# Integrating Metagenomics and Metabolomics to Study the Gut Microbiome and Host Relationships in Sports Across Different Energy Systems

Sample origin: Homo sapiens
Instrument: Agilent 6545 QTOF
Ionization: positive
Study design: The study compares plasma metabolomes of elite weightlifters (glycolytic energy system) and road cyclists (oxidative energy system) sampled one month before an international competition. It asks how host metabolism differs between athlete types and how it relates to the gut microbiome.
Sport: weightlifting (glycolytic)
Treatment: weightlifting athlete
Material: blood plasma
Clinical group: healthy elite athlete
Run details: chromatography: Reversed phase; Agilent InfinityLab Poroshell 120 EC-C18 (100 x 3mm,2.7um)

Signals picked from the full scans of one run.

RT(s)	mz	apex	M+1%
1177	87.935	1.2e3	-
1178	99.967	8.1e3	-
1178	75.973	2.0e3	-
1178	113.975	1.4e3	-
1179	101.950	1.4e3	-
1180	131.930	1.4e3	-
1182	206.917	3.9e3	-
1182	103.940	2.5e3	-
1188	93.984	2.3e3	-
1188	122.054	1.3e3	-
1191	197.891	1.5e3	-
1192	141.958	1.5e3	-
1197	156.974	1.6e3	-
1198	99.976	2.3e3	-
1201	170.914	1.9e3	-
1201	80.993	1.3e3	-
1208	154.919	1.3e3	-
1210	79.007	1.2e3	-
1214	80.940	1.1e3	-
1219	136.909	1.2e3	-
1222	105.945	1.3e3	-
1224	80.993	1.2e3	-
1225	88.942	1.4e3	-
1225	222.112	1.3e3	-
1226	118.898	1.4e3	-
1226	118.098	1.2e3	-
1229	100.948	1.5e3	-
1231	74.945	1.5e3	-
1239	118.097	1.2e3	-
1246	71.949	2.0e3	-
1250	100.948	1.2e3	-
1252	98.951	1.3e3	-
1255	97.008	2.2e3	-
1259	102.947	1.3e3	-
1259	67.998	1.2e3	-
1260	90.957	2.0e3	-
1263	206.916	1.3e3	-
1264	102.013	1.2e3	-
1270	103.939	1.2e3	-
1271	112.956	1.2e3	-
1275	68.982	1.4e3	-
1275	73.954	1.3e3	-
1278	122.054	1.2e3	-
1279	79.006	1.7e3	-
1279	86.937	1.5e3	-
1283	118.097	1.3e3	-
1302	87.924	3.4e3	-
1306	98.984	1.3e3	-
1307	100.932	1.5e3	-
